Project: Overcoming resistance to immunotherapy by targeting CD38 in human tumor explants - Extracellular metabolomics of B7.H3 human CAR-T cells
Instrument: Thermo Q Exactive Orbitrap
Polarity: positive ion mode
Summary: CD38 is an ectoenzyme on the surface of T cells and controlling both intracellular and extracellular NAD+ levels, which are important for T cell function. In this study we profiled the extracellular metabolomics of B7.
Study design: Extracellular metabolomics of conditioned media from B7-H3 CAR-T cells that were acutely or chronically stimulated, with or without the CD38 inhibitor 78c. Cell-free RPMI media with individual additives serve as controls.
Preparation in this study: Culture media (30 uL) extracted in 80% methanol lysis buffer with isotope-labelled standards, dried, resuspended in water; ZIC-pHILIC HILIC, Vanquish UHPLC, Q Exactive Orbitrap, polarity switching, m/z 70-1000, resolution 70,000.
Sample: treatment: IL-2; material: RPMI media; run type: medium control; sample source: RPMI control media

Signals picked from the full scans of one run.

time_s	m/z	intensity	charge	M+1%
115	112.087	3.4e6	-	-
117	496.340	1.5e7	1	27
117	162.046	3.5e6	-	-
117	494.325	3.4e6	-	-
118	160.048	2.4e7	-	-
118	91.054	1.3e7	1	8
118	176.077	1.2e7	-	-
118	438.169	5.5e6	1	26
119	357.088	2.2e8	1	17
119	520.333	4.3e6	1	26
121	335.106	1.9e9	1	18
121	160.043	1.4e9	1	7
121	176.071	7.2e8	1	11
121	114.037	1.2e8	1	5
121	352.132	8.6e7	1	17
121	691.186	6.1e7	1	37
121	373.062	2.9e7	1	17
121	91.054	1.5e7	1	7
121	142.032	9.7e6	1	7
121	494.142	3.9e6	1	31
122	307.111	3.5e7	1	17
122	189.069	2.2e7	1	9
122	161.042	9.9e6	-	-
122	476.307	5.4e6	1	26
122	686.231	5.0e6	1	36
122	669.205	4.6e6	1	22
123	432.280	7.9e6	1	25
123	91.053	3.3e6	-	-
125	309.127	2.8e8	1	15
125	388.254	1.4e7	1	16
125	351.101	7.8e6	1	15
126	228.159	9.7e7	1	13
126	343.295	9.5e6	1	22
126	331.109	8.1e6	1	16
126	643.225	4.6e6	1	31
126	353.048	3.9e6	1	13
126	170.118	3.9e6	-	-
127	124.087	3.3e7	-	-
127	98.071	1.2e7	-	-
127	380.164	4.7e6	-	-
129	344.228	1.8e7	1	15
129	327.201	3.4e6	1	20
131	300.202	2.1e7	1	12
131	283.175	1.4e7	1	15
131	226.071	5.1e6	1	11
131	190.119	4.5e6	-	-
132	352.132	1.3e8	1	17
132	239.149	3.6e7	1	11
132	528.181	3.6e7	1	29
132	192.160	3.4e7	1	8
132	353.117	1.6e7	1	13
132	550.163	1.0e7	1	29
132	256.175	8.5e6	1	10
132	239.140	4.7e6	1	14
132	374.171	4.2e6	1	21
132	545.207	3.7e6	1	31
132	466.201	3.6e6	1	21
133	454.110	1.1e7	1	24
133	240.123	8.6e6	1	13
133	325.122	5.7e6	1	16
133	202.086	3.9e6	1	15
133	112.087	3.5e6	-	-
140	184.061	8.2e6	1	9
141	195.123	3.2e7	1	9
141	515.170	8.8e6	1	24
141	217.105	3.9e6	1	8
141	239.066	3.8e6	1	13
141	104.107	3.3e6	1	7
145	114.091	1.3e7	1	6
146	73.076	4.6e6	-	-
146	98.071	4.1e6	-	-
147	267.145	3.6e6	1	12
148	167.082	1.6e7	1	9
148	178.086	1.5e7	1	10
148	127.039	5.1e6	1	7
151	181.026	9.5e6	1	5
151	104.071	6.0e6	1	5
151	83.060	5.6e6	-	-
152	172.133	5.5e6	1	11
161	151.097	1.7e7	1	7
161	168.123	4.3e6	1	6
166	206.139	9.6e6	1	10
167	194.081	3.4e7	1	11
168	211.108	3.6e6	1	11
172	158.118	1.8e7	1	9
172	166.098	6.3e6	-	-
172	186.222	6.1e6	1	14
172	288.087	5.1e6	1	17
172	202.180	5.0e6	1	11
172	100.076	4.3e6	1	5
174	155.082	6.0e6	1	9
175	118.086	5.2e6	1	6
179	180.066	3.9e6	-	-
179	123.050	3.8e6	-	-
181	146.060	3.3e6	-	-
182	123.055	8.9e8	1	0
182	124.059	6.0e7	1	3
182	243.098	1.5e7	1	11
182	134.081	1.3e7	1	6
182	83.060	8.3e6	-	-
182	90.055	7.6e6	-	-
182	120.066	7.6e6	-	-
182	118.086	5.2e6	-	-
182	130.159	3.5e6	-	-
183	168.096	3.6e6	-	-
184	123.060	4.8e6	1	15
187	167.093	5.1e7	-	-
187	246.170	1.2e7	1	13
187	425.138	8.7e6	1	21
187	190.050	5.8e6	-	-
188	120.066	2.0e7	-	-
188	160.061	8.2e6	1	8
188	263.096	6.7e6	1	13
188	97.040	5.4e6	1	5
191	355.063	1.9e8	1	22
191	120.066	2.2e7	1	4
191	192.087	1.9e7	1	8
202	83.060	4.4e6	-	-
206	204.123	3.9e6	-	-
211	185.092	2.4e7	1	8
212	222.097	5.6e6	1	10
212	242.114	3.4e6	-	-
215	377.146	4.2e6	1	17
218	113.071	2.1e7	1	6
218	200.056	1.1e7	1	10
218	118.086	3.7e6	-	-
220	124.087	8.7e6	1	7
220	199.080	4.8e6	1	7
220	170.074	4.6e6	-	-
222	232.154	3.3e7	1	12
222	170.074	4.9e6	-	-
222	274.055	4.3e6	-	-
223	151.062	3.6e6	1	15
224	170.081	6.1e8	1	9
224	152.071	8.6e7	1	9
224	134.060	1.3e7	1	10
224	347.141	1.0e7	1	16
224	196.078	4.6e6	1	10
225	124.076	4.3e6	1	7
226	83.060	6.5e6	-	-
226	118.086	4.7e6	-	-
227	308.094	6.1e6	1	17
227	143.082	4.3e6	1	7
233	127.050	3.7e6	-	-
234	150.076	6.2e6	-	-
238	337.102	5.5e6	-	-
239	336.109	2.4e7	-	-
242	112.087	8.2e6	-	-
242	140.082	4.9e6	-	-
242	137.082	3.9e6	-	-
246	335.106	1.4e8	-	-
247	252.108	1.3e7	1	10
247	137.046	7.3e6	1	5
247	251.078	6.2e6	1	10
247	402.127	5.4e6	1	13
249	180.087	3.9e7	1	7
253	112.039	3.7e6	-	-
255	112.051	3.8e6	1	6
256	212.095	1.7e7	1	9
256	126.066	4.9e6	1	6
258	112.039	6.3e6	-	-
261	143.082	2.8e7	1	6
261	83.060	4.1e6	-	-
263	172.061	1.4e7	1	9
263	112.039	9.5e6	1	6
264	242.100	3.7e6	1	11
266	220.118	7.2e7	1	10
266	290.123	2.8e7	1	14
266	375.099	2.1e7	1	18
266	328.139	1.7e7	1	18
266	705.226	5.8e6	1	37
266	410.120	5.6e6	1	21
266	391.073	4.2e6	1	18
267	115.070	7.2e6	-	-
269	115.087	4.2e6	1	5
271	466.176	3.6e7	1	22
274	198.088	1.4e8	1	9
274	218.139	3.7e7	1	10
274	124.087	8.4e6	1	6
274	138.066	5.6e6	1	7
274	180.077	4.9e6	-	-
274	85.076	4.4e6	-	-
276	114.066	1.1e9	1	0
276	115.063	1.2e7	1	6
278	227.125	7.5e7	1	9
278	114.063	6.4e6	1	6
278	136.048	4.3e6	-	-
278	114.072	3.3e6	-	-
279	115.070	4.9e7	1	2
279	117.085	3.2e7	1	4
279	114.062	7.5e6	1	6
279	230.144	4.2e6	-	-
279	311.146	3.9e6	-	-
281	167.090	1.3e7	-	-
281	114.070	6.4e6	1	11
281	422.186	6.0e6	-	-
281	129.105	4.2e6	-	-
283	289.055	4.7e6	1	17
283	358.154	4.3e6	1	17
286	83.060	4.6e6	-	-
289	245.095	1.7e7	1	11
289	117.085	9.5e6	-	-
289	410.175	5.4e6	1	21
289	227.085	3.9e6	-	-
290	353.116	3.7e8	1	18
290	309.127	6.4e7	1	22
290	160.043	1.1e7	1	9
290	229.155	5.6e6	1	14
291	144.081	8.0e6	1	14
291	166.079	7.3e6	-	-
291	120.076	4.1e6	-	-
293	166.086	9.2e8	1	10
293	120.081	6.3e8	1	0
293	121.084	5.5e7	1	4
293	175.110	6.5e6	-	-
293	107.049	4.3e6	-	-
293	128.101	3.4e6	-	-
294	176.114	8.4e7	-	-
294	103.054	3.1e7	1	9
294	118.065	1.7e7	1	11
294	131.049	6.5e6	1	10
295	129.105	4.6e7	-	-
295	149.060	9.2e6	-	-
295	120.076	4.8e6	-	-
295	190.086	4.7e6	-	-
295	331.109	4.3e6	-	-
295	167.084	4.0e6	-	-
295	120.077	3.4e6	-	-
300	86.060	4.9e6	-	-
301	146.081	5.9e6	-	-
301	83.060	3.6e6	-	-
302	103.054	2.6e7	-	-
302	141.066	4.0e6	-	-
302	307.111	3.8e6	-	-
303	112.051	3.6e6	-	-
307	276.144	4.6e7	1	14
307	129.105	1.4e7	-	-
308	294.155	1.1e8	1	13
308	171.077	6.3e6	-	-
309	231.098	3.8e6	1	11
312	158.118	3.4e7	1	9
312	302.125	8.6e6	1	14
312	140.107	6.1e6	1	9
312	111.081	3.8e6	1	9
313	141.066	1.1e7	-	-
313	86.060	8.4e6	-	-
314	112.051	2.0e7	1	5
314	148.061	1.7e7	1	6
314	173.092	1.5e7	-	-
314	146.081	9.6e6	1	7
314	86.096	5.0e6	-	-
315	159.028	1.5e7	1	6
315	138.043	5.0e6	1	8
315	255.098	3.7e6	-	-
315	120.066	3.5e6	-	-
316	137.046	3.4e8	1	6
317	86.096	4.3e7	-	-
317	202.071	1.3e7	1	10
317	130.159	4.8e6	1	9
320	173.092	2.6e7	1	7
320	114.066	6.1e6	-	-
321	268.140	2.0e7	1	14
325	132.097	5.7e6	-	-
328	132.102	1.0e9	1	7
329	86.097	2.2e8	-	-
329	209.092	6.1e6	-	-
331	132.102	1.2e9	1	6
331	86.097	2.6e8	1	6
332	133.105	8.0e7	1	7
332	139.119	3.4e7	-	-
332	92.110	6.0e6	-	-
333	132.107	8.5e6	-	-
333	173.129	5.1e6	1	9
336	86.097	2.2e8	-	-
341	83.060	3.7e6	-	-
343	200.165	6.1e6	1	9
343	335.106	4.8e6	1	17
344	204.123	7.2e7	1	10
346	76.076	5.1e6	1	5
352	130.087	6.3e6	1	8
356	132.102	1.0e9	-	-
358	86.097	2.9e8	1	6
358	92.110	6.5e6	-	-
361	132.097	7.3e6	-	-
362	118.086	7.7e8	1	0
362	86.097	2.7e8	1	6
362	119.090	4.6e7	1	3
362	235.165	3.1e7	1	10
362	132.098	6.1e6	-	-
362	257.147	4.9e6	1	15
364	118.090	4.0e6	-	-
370	174.124	1.3e7	1	10
371	138.049	6.7e6	-	-
371	133.072	6.0e6	-	-
374	133.032	8.8e7	-	-
374	156.072	3.0e7	-	-
374	104.053	2.1e7	-	-
374	155.054	8.1e6	-	-
374	140.068	4.0e6	-	-
376	119.090	8.7e6	-	-
377	138.049	1.1e7	-	-
377	159.092	5.7e6	1	10
377	83.060	3.7e6	1	7
378	102.055	5.4e6	1	6
379	188.071	2.0e8	1	12
379	205.097	1.7e8	1	12
379	132.081	3.6e6	1	11
381	150.059	4.6e8	-	-
381	133.032	1.2e8	1	0
381	104.053	3.0e7	1	5
381	138.049	1.6e7	-	-
381	146.060	1.1e7	-	-
381	144.081	6.2e6	1	11
381	118.065	5.4e6	1	9
384	156.072	4.5e7	-	-
384	151.062	2.5e7	1	8
384	152.054	2.1e7	-	-
384	134.035	6.3e6	1	4
384	150.052	3.9e6	-	-
385	83.060	3.8e6	-	-
390	90.091	3.6e6	-	-
394	112.051	2.8e7	1	5
394	244.093	1.7e7	1	10
397	170.118	7.1e6	1	10
398	130.050	4.5e6	-	-
400	204.135	3.6e7	1	9
404	86.097	6.4e6	-	-
406	212.095	2.2e7	-	-
407	227.086	6.6e6	1	5
408	104.071	1.8e7	-	-
409	130.050	5.6e6	-	-
411	312.111	1.2e7	-	-
411	203.103	4.2e6	1	11
411	294.101	3.6e6	1	11
413	104.071	3.1e7	-	-
414	148.097	2.0e7	1	7
414	170.093	7.4e6	-	-
414	176.092	5.6e6	1	8
415	194.103	1.5e7	1	7
416	104.071	3.5e7	1	5
418	130.086	1.3e7	1	6
419	170.093	3.3e7	-	-
419	335.106	7.7e6	1	16
420	72.081	7.5e6	-	-
422	118.086	1.2e8	-	-
422	124.087	1.2e7	-	-
425	124.100	8.5e6	-	-
426	88.076	7.3e6	1	4
427	262.129	1.7e7	1	11
428	280.139	3.6e7	1	13
429	124.087	2.4e7	1	7
429	174.014	4.3e6	1	5
431	170.093	1.9e8	1	8
431	130.050	3.2e7	1	5
431	228.098	8.8e6	1	8
431	229.118	5.3e6	-	-
431	261.144	4.9e6	1	11
431	190.108	3.6e6	1	12
431	230.114	3.3e6	1	8
433	72.081	8.4e7	1	4
433	119.090	3.1e7	1	2
433	124.100	2.2e7	-	-
433	182.048	5.1e6	-	-
434	118.086	5.4e8	1	0
434	77.091	5.9e6	-	-
435	72.081	8.4e7	1	6
437	278.123	9.9e7	1	11
437	260.113	2.9e7	1	12
437	116.065	3.3e6	-	-
438	120.066	9.3e6	1	7
441	116.074	7.3e6	-	-
441	116.037	3.7e6	-	-
442	121.081	3.4e6	-	-
443	116.071	1.6e9	1	0
443	117.074	9.7e7	1	2
443	122.084	8.7e7	-	-
443	70.065	3.5e7	1	6
443	158.093	1.2e7	1	8
443	203.139	6.7e6	1	9
445	116.076	5.2e6	1	10
445	241.155	3.7e6	-	-
446	116.075	1.2e7	1	4
448	116.038	3.9e6	-	-
450	136.076	2.1e7	-	-
453	247.092	1.3e7	1	9
453	189.123	6.9e6	1	10
454	121.065	4.0e6	-	-
457	182.081	5.0e8	1	10
457	136.076	1.4e8	1	0
457	165.055	1.2e8	1	10
457	123.044	5.4e7	1	7
457	147.044	2.8e7	1	9
457	119.049	2.7e7	1	9
457	263.076	1.5e7	1	13
457	137.079	1.2e7	1	3
457	118.065	7.8e6	-	-
457	245.066	5.5e6	-	-
457	256.093	3.6e6	1	13
458	145.100	9.3e6	-	-
459	170.093	1.3e8	1	8
